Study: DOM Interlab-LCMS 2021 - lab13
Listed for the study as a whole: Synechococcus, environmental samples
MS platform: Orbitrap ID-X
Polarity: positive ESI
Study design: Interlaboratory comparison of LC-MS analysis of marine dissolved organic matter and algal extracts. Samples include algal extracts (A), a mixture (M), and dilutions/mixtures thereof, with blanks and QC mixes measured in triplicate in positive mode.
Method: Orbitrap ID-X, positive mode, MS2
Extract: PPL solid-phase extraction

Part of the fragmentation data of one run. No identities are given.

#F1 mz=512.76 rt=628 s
171.29: 345
173.54: 418
257.43: 999
403.57: 275
417.60: 202
431.60: 209
435.63: 216
445.63: 280
445.66: 376
459.69: 210
463.62: 196
463.66: 722
463.69: 299
464.66: 230
477.69: 317
477.72: 351
478.69: 209
480.77: 940
481.77: 310
495.72: 282
495.75: 183
512.82: 723

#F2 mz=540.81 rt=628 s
73.14: 333
121.18: 124
123.20: 122
131.20: 576
145.23: 999
151.23: 117
177.27: 113
415.59: 139
433.62: 139
443.61: 124
461.64: 109
475.67: 246
475.70: 151
489.74: 108
493.66: 172
493.70: 305
493.73: 163
494.70: 181
501.71: 118
507.72: 121
507.76: 193
508.73: 125

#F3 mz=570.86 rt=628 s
73.14: 461
89.15: 351
95.18: 350
109.17: 392
119.20: 364
123.20: 437
128.20: 307
131.20: 999
145.23: 608
149.24: 351
161.26: 308
165.25: 471
173.54: 614
207.31: 319
215.32: 332
413.60: 316
422.71: 278
491.68: 370
505.71: 313
523.74: 457
537.77: 344
541.78: 302

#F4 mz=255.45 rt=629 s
69.14: 470
81.15: 354
95.18: 533
107.19: 484
109.21: 673
121.22: 463
125.18: 387
135.25: 343
159.27: 307
161.29: 300
177.30: 644
179.32: 309
191.37: 553
214.47: 361
219.39: 486
237.42: 999

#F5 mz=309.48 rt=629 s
59.11: 510
107.19: 109
109.21: 118
121.22: 121
123.20: 102
175.28: 100
189.31: 130
217.34: 113
231.37: 111
249.40: 202
263.46: 100
277.42: 215
277.45: 230
291.48: 257
309.47: 999
309.51: 179

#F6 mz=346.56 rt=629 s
95.14: 62
111.15: 38
163.27: 66
201.33: 35
205.33: 182
219.36: 87
223.35: 73
237.38: 389
238.39: 40
247.38: 862
248.38: 114
265.41: 171
279.44: 999
280.44: 146
297.46: 84
311.49: 106

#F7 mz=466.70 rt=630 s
283.45: 290
311.47: 293
339.50: 471
353.52: 321
357.52: 403
371.55: 703
375.55: 326
385.55: 392
389.58: 437
399.58: 603
403.61: 352
413.64: 330
417.60: 971
417.64: 302
431.63: 937
431.67: 575
449.63: 320
449.66: 999
449.70: 409
450.67: 286
466.67: 955
466.71: 298

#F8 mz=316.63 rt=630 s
70.13: 36
71.16: 71
85.19: 41
88.16: 104
106.19: 266
267.42: 11
316.63: 999
316.68: 7

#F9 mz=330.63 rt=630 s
70.13: 21
87.13: 557
88.16: 72
102.19: 54
217.37: 20
235.40: 27
244.51: 40
245.40: 24
263.42: 65
270.55: 544
271.40: 12
271.55: 55
281.45: 42
288.58: 16
313.49: 12
330.63: 999

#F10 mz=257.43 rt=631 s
69.14: 75
81.15: 61
95.18: 93
105.17: 58
119.20: 112
121.22: 80
123.20: 93
133.23: 77
147.26: 55
161.29: 476
179.32: 330
189.31: 138
207.34: 999
225.37: 212
239.40: 65
243.40: 171

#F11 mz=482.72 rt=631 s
123.20: 232
313.45: 230
341.48: 245
355.51: 266
369.54: 239
373.53: 385
373.57: 230
387.56: 364
391.56: 240
405.59: 480
405.63: 253
415.59: 477
415.62: 512
419.62: 242
429.65: 283
433.62: 999
433.65: 672
447.64: 565
447.68: 812
465.67: 668
465.71: 481
482.72: 372

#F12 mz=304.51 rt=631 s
81.15: 200
95.18: 105
99.18: 64
125.18: 154
133.23: 60
135.25: 145
149.28: 101
159.27: 382
177.30: 923
179.32: 76
205.33: 147
209.36: 999
223.35: 121
237.38: 82
255.41: 262
287.47: 73

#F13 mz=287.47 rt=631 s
67.12: 127
81.15: 363
93.16: 144
95.18: 237
125.18: 188
133.23: 116
135.25: 295
149.28: 144
159.27: 521
177.30: 999
205.33: 175
209.36: 542
211.38: 264
223.35: 102
239.40: 573
287.45: 149

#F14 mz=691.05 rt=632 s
85.11: 244
91.13: 183
97.12: 178
105.17: 330
119.20: 253
127.16: 159
131.22: 237
133.23: 262
145.24: 312
147.26: 240
159.27: 216
163.22: 198
173.30: 448
173.54: 271
213.38: 199
215.39: 925
229.42: 500
239.42: 621
257.44: 999
349.58: 373
690.99: 156
691.10: 259

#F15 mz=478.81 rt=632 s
173.55: 87
266.55: 79
284.58: 480
285.58: 76
302.60: 310
326.63: 110
344.66: 75
367.67: 93
369.54: 97
383.56: 93
401.59: 113
429.62: 122
429.65: 77
443.64: 82
443.68: 85
447.64: 109
460.78: 156
461.67: 170
461.71: 82
478.68: 91
478.72: 73
478.81: 999

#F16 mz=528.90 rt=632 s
73.14: 532
87.13: 65
117.21: 40
133.23: 30
145.23: 999
146.23: 98
173.54: 40
203.33: 34
401.56: 31
401.59: 37
429.62: 30
443.65: 31
447.61: 34
447.64: 39
461.64: 35
461.67: 72
479.67: 62
479.70: 93
480.71: 30
493.73: 45
511.86: 54
528.90: 73

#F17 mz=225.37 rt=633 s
81.15: 146
85.04: 42
93.16: 104
95.18: 151
97.16: 165
100.21: 83
105.17: 118
114.08: 33
117.09: 39
118.10: 145
119.20: 159
123.20: 243
133.23: 86
141.14: 38
147.26: 105
161.29: 420
162.13: 40
179.32: 128
189.32: 125
207.34: 999
225.37: 151
225.42: 314

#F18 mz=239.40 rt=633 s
57.09: 371
81.15: 331
82.15: 231
93.16: 249
95.18: 228
96.18: 202
106.18: 257
120.21: 262
122.23: 228
134.24: 215
136.25: 223
162.30: 995
176.33: 247
190.32: 308
208.35: 999
212.38: 758

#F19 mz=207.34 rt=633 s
67.12: 102
79.13: 94
81.15: 218
85.04: 240
91.14: 180
93.16: 130
95.18: 129
103.07: 32
105.17: 260
119.20: 407
123.20: 221
126.11: 74
133.23: 223
144.14: 45
145.24: 87
147.26: 89
161.29: 999
167.18: 39
171.29: 98
189.31: 235
207.34: 603

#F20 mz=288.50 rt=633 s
57.09: 77
81.15: 49
93.16: 32
95.18: 36
119.20: 32
121.22: 72
135.25: 60
160.28: 36
175.32: 102
178.31: 52
210.37: 35
211.38: 446
239.40: 999
240.41: 42
288.55: 37
288.58: 140

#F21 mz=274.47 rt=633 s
69.14: 47
95.18: 46
119.20: 84
123.20: 44
133.23: 41
147.26: 41
161.29: 368
179.32: 285
189.31: 125
197.35: 69
207.34: 999
225.37: 298
239.40: 114
243.40: 430
257.43: 158
274.55: 220

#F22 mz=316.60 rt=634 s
70.13: 31
71.16: 60
74.13: 21
85.19: 34
88.16: 128
106.19: 221
134.21: 14
256.52: 38
316.60: 139
316.63: 999
316.68: 7

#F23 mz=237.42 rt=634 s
61.09: 34
69.14: 230
95.18: 455
107.19: 379
109.21: 498
121.22: 557
135.25: 248
137.23: 731
151.26: 328
159.27: 264
161.29: 383
177.30: 534
177.34: 403
179.32: 563
205.33: 296
219.39: 510
237.42: 999

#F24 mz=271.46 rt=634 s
57.09: 166
69.14: 158
81.15: 164
83.17: 160
93.16: 138
95.18: 150
107.19: 127
119.20: 148
121.22: 176
133.23: 160
135.25: 150
158.21: 103
175.32: 290
203.34: 120
211.38: 660
221.37: 267
239.40: 999

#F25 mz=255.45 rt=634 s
95.18: 394
107.19: 368
109.21: 555
111.15: 350
121.22: 430
135.25: 350
137.23: 310
139.21: 326
159.27: 361
161.29: 314
177.30: 644
179.32: 332
191.37: 646
219.39: 377
223.35: 278
237.42: 999

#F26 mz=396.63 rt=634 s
153.24: 132
209.36: 220
273.46: 196
291.48: 187
301.48: 266
305.44: 377
319.51: 181
329.50: 118
347.49: 115
347.53: 999
348.53: 206
361.56: 131
365.56: 135
379.55: 120
379.59: 708
380.59: 162
396.68: 54

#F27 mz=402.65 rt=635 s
99.14: 239
107.19: 191
167.24: 323
205.33: 189
237.38: 180
261.37: 186
261.41: 203
303.46: 999
321.45: 193
335.52: 820
353.51: 215
353.55: 192
371.55: 209
385.58: 170
402.59: 290
402.63: 215
402.72: 179

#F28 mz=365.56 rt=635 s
171.29: 75
173.54: 79
213.34: 78
245.36: 76
273.42: 80
287.45: 98
305.48: 79
315.47: 83
317.45: 84
331.48: 84
331.52: 83
333.50: 122
349.51: 89
349.55: 86
365.56: 999
365.59: 106

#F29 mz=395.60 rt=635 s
121.18: 238
209.36: 201
273.46: 176
291.48: 218
301.48: 283
303.46: 121
305.44: 354
319.51: 161
347.49: 122
347.53: 999
361.56: 187
363.54: 144
365.56: 126
379.55: 164
379.59: 758
395.60: 205

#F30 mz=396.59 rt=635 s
153.24: 144
209.36: 206
273.46: 188
291.48: 186
301.48: 280
305.44: 383
319.47: 140
319.51: 217
329.50: 164
347.49: 123
347.53: 999
348.53: 147
361.56: 191
365.56: 181
379.59: 699
380.59: 148

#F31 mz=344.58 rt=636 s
95.18: 144
107.19: 106
109.21: 127
121.22: 109
133.23: 94
147.26: 90
231.40: 94
235.40: 345
249.43: 246
277.45: 999
278.46: 116
285.43: 114
295.48: 226
309.51: 223
313.45: 91
327.54: 150
344.67: 66

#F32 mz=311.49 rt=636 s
111.15: 69
121.22: 69
135.18: 54
153.21: 133
179.32: 75
181.23: 42
191.30: 75
207.34: 104
209.32: 999
233.38: 74
237.35: 758
251.41: 387
255.38: 200
261.41: 97
279.44: 85
293.47: 126
311.47: 79
311.49: 180

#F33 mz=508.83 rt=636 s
104.21: 761
132.23: 192
399.58: 87
413.60: 76
417.60: 62
431.63: 63
441.63: 92
441.66: 60
459.62: 71
459.66: 165
459.69: 68
473.69: 135
473.72: 94
474.69: 68
474.73: 57
477.69: 56
491.71: 113
491.75: 113
492.72: 64
508.73: 97
508.76: 58
508.83: 999

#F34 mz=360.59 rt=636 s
163.24: 147
197.33: 73
215.36: 177
233.38: 228
243.38: 73
251.41: 315
261.41: 456
265.44: 195
275.44: 221
279.44: 999
280.44: 150
293.47: 617
294.47: 101
307.49: 93
311.49: 107
325.52: 99
360.70: 68

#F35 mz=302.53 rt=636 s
67.12: 87
74.13: 125
81.15: 99
88.16: 286
95.18: 270
107.19: 89
109.21: 250
111.19: 356
133.23: 88
189.35: 967
207.38: 195
235.40: 124
253.43: 131
256.52: 344
302.57: 999
302.61: 213

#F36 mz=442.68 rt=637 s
199.29: 273
245.36: 148
270.55: 499
283.41: 137
305.44: 146
315.47: 286
333.50: 256
343.49: 143
347.53: 221
361.52: 179
375.55: 346
393.55: 182
393.58: 534
401.59: 206
407.61: 345
425.64: 263
442.67: 91
442.79: 999

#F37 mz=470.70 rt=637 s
165.25: 397
173.27: 395
315.47: 528
343.49: 420
361.52: 503
371.52: 468
375.55: 540
375.59: 393
389.55: 528
393.58: 401
403.57: 697
403.61: 725
421.60: 999
421.64: 673
429.61: 419
435.63: 676
435.67: 559
453.66: 825
453.70: 380
470.69: 298
470.85: 530

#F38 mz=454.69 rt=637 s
173.55: 396
239.38: 357
299.46: 314
313.45: 270
327.48: 462
345.51: 522
355.51: 324
359.54: 657
363.54: 344
373.53: 517
377.57: 368
387.56: 600
405.56: 305
405.59: 999
419.62: 892
419.66: 318
437.61: 334
437.65: 655
438.66: 185
454.70: 290

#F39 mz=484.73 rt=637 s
89.15: 273
121.22: 324
123.20: 278
177.27: 323
283.46: 287
357.52: 439
375.55: 284
385.55: 369
389.58: 390
399.58: 269
403.58: 467
417.60: 480
417.64: 422
435.60: 344
435.63: 999
435.67: 348
436.64: 315
449.66: 739
449.70: 462
450.67: 228
467.69: 468
484.72: 245

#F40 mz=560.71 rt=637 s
95.18: 167
96.18: 355
97.16: 164
109.17: 139
109.21: 179
163.24: 149
163.27: 175
165.25: 146
173.54: 465
181.27: 148
193.28: 139
219.32: 144
472.57: 430
511.73: 244
525.77: 297
525.81: 139
542.69: 687
543.69: 366
543.80: 443
560.71: 999
560.81: 434
560.85: 326

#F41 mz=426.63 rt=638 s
149.21: 165
173.54: 179
271.40: 191
317.45: 247
331.48: 196
345.51: 204
349.51: 180
359.54: 174
377.53: 398
377.57: 290
391.56: 166
391.60: 170
409.59: 248
409.63: 177
411.59: 204
426.62: 999

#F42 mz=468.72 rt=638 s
341.51: 377
355.54: 269
359.50: 266
359.54: 333
369.54: 305
373.57: 443
387.56: 317
391.56: 314
391.60: 254
401.56: 257
401.59: 608
415.62: 245
419.59: 635
419.62: 999
419.66: 165
433.65: 714
433.69: 219
434.66: 209
437.61: 268
437.65: 193
451.64: 310
451.68: 573

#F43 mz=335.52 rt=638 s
81.15: 218
93.16: 270
95.18: 207
109.21: 267
111.19: 251
139.21: 361
173.54: 201
187.30: 203
215.36: 222
243.38: 230
257.41: 251
275.40: 212
275.44: 361
303.46: 440
335.52: 999
335.55: 351

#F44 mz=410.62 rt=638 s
195.32: 396
241.36: 327
287.41: 378
301.44: 482
315.47: 356
319.47: 452
329.46: 330
333.50: 574
343.49: 396
361.52: 999
361.56: 398
375.55: 536
375.59: 326
379.55: 333
393.58: 635
410.63: 343
410.66: 159

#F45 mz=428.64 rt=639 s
273.32: 34
288.36: 36
289.37: 37
316.41: 69
329.43: 11
372.53: 225
373.53: 46
385.55: 12
428.64: 999
428.71: 6

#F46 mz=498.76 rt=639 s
89.15: 320
95.18: 255
123.20: 203
133.22: 265
173.54: 404
184.26: 999
283.46: 703
339.50: 226
389.58: 230
399.58: 229
403.58: 270
403.61: 282
417.60: 233
431.60: 281
431.63: 430
449.63: 496
449.66: 503
463.65: 257
463.69: 484
481.69: 315
481.72: 263
482.69: 199

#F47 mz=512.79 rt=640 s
95.18: 349
107.19: 386
161.26: 358
163.24: 371
189.28: 324
227.33: 321
229.35: 385
357.52: 421
385.55: 393
403.57: 417
431.60: 448
431.63: 386
435.63: 368
445.63: 451
445.66: 601
463.66: 999
463.69: 765
464.66: 471
471.67: 501
477.68: 480
477.72: 862
495.71: 509

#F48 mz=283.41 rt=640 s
81.15: 48
93.16: 40
95.18: 62
107.19: 37
109.21: 44
111.15: 84
121.18: 63
121.22: 43
149.24: 126
181.34: 80
195.37: 99
223.39: 62
251.41: 102
265.39: 710
269.44: 171
283.41: 999

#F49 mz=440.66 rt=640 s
73.14: 671
145.23: 999
285.43: 110
303.46: 119
313.45: 160
331.48: 175
345.51: 191
349.51: 99
359.51: 164
363.54: 172
373.53: 180
391.56: 365
391.60: 103
405.59: 246
405.63: 121
423.62: 273
423.66: 89
440.72: 83

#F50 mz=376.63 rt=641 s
125.22: 28
129.22: 20
153.24: 25
209.34: 52
243.40: 61
275.45: 20
292.49: 68
293.48: 68
299.46: 31
302.49: 128
317.49: 28
327.48: 20
345.51: 32
359.54: 41
376.59: 23
376.63: 999
376.69: 13

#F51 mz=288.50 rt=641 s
57.09: 89
81.15: 29
95.14: 44
95.18: 24
109.21: 24
115.15: 23
119.20: 28
121.22: 53
139.25: 43
175.32: 58
193.35: 24
211.38: 301
221.37: 181
239.40: 999
240.41: 40
253.43: 39
288.58: 124

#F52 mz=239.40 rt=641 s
55.07: 34
57.09: 406
67.12: 160
81.15: 245
93.16: 226
95.14: 336
95.18: 211
97.16: 195
119.20: 215
121.22: 208
161.29: 279
179.32: 408
189.31: 161
207.34: 415
211.38: 389
221.37: 501
239.40: 999

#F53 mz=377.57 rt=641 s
115.15: 170
119.20: 181
125.22: 114
137.23: 192
165.25: 303
173.54: 107
197.31: 204
229.37: 137
243.40: 402
285.43: 116
299.46: 102
327.48: 120
345.51: 122
359.54: 98
377.53: 100
377.57: 251
377.64: 999

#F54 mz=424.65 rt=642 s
109.17: 352
255.39: 364
297.44: 366
315.47: 439
329.50: 488
333.50: 373
343.49: 409
347.49: 267
347.53: 476
357.52: 553
361.52: 285
375.52: 338
375.55: 999
389.58: 695
393.58: 332
407.61: 808
424.66: 250
424.74: 260

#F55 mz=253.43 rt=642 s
81.15: 300
85.04: 75
93.16: 269
95.14: 267
95.18: 272
107.19: 214
119.20: 373
121.22: 232
133.23: 325
175.32: 422
193.31: 215
193.35: 252
198.28: 243
203.34: 340
221.37: 999
235.40: 210
253.43: 353

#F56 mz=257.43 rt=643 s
81.15: 89
95.18: 119
104.10: 68
105.17: 109
119.20: 152
121.22: 54
123.20: 72
133.23: 71
147.26: 122
161.29: 451
171.29: 54
179.32: 687
189.32: 251
207.34: 999
216.34: 97
225.37: 91
239.40: 332

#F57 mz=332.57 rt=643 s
81.15: 349
95.18: 431
109.21: 333
121.22: 278
135.25: 254
139.21: 252
153.24: 181
191.30: 183
201.36: 740
219.39: 848
237.42: 335
247.41: 223
251.45: 999
265.44: 421
297.50: 295
332.65: 281

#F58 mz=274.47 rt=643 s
81.15: 47
95.18: 53
105.17: 48
119.20: 71
147.26: 72
161.29: 284
179.32: 431
189.31: 179
207.34: 999
211.38: 57
225.37: 77
239.40: 603
243.40: 122
257.43: 158
274.53: 59
274.55: 296

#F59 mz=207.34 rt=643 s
67.12: 104
81.15: 200
85.04: 999
89.15: 105
91.14: 191
95.18: 191
103.07: 164
105.17: 278
109.17: 108
109.21: 124
119.20: 372
121.10: 44
123.20: 141
126.11: 259
133.23: 153
144.14: 186
147.26: 144
161.29: 435
167.18: 42
179.32: 750
189.31: 156
207.34: 614

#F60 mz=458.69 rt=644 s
95.18: 264
109.17: 229
119.20: 249
121.22: 231
215.34: 355
270.55: 513
271.40: 232
331.48: 300
349.51: 320
377.53: 296
391.60: 341
409.59: 635
409.63: 229
417.60: 277
423.62: 244
423.66: 177
427.60: 235
441.66: 197
458.68: 611
458.71: 173
458.80: 432
458.84: 999

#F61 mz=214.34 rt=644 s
57.13: 309
71.16: 186
102.10: 999
214.34: 506
214.47: 21

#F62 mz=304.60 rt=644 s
91.14: 439
113.17: 92
125.18: 68
136.25: 350
153.28: 304
177.30: 154
195.33: 81
205.33: 248
212.45: 140
223.35: 439
241.38: 760
242.39: 119
255.41: 351
256.42: 79
304.58: 76
304.60: 999

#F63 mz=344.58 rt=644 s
81.15: 73
95.14: 354
95.18: 82
101.16: 72
109.17: 64
109.21: 63
133.23: 62
235.40: 175
249.43: 148
259.43: 97
277.45: 999
278.46: 145
285.43: 59
295.48: 217
309.51: 140
327.54: 66
344.66: 96
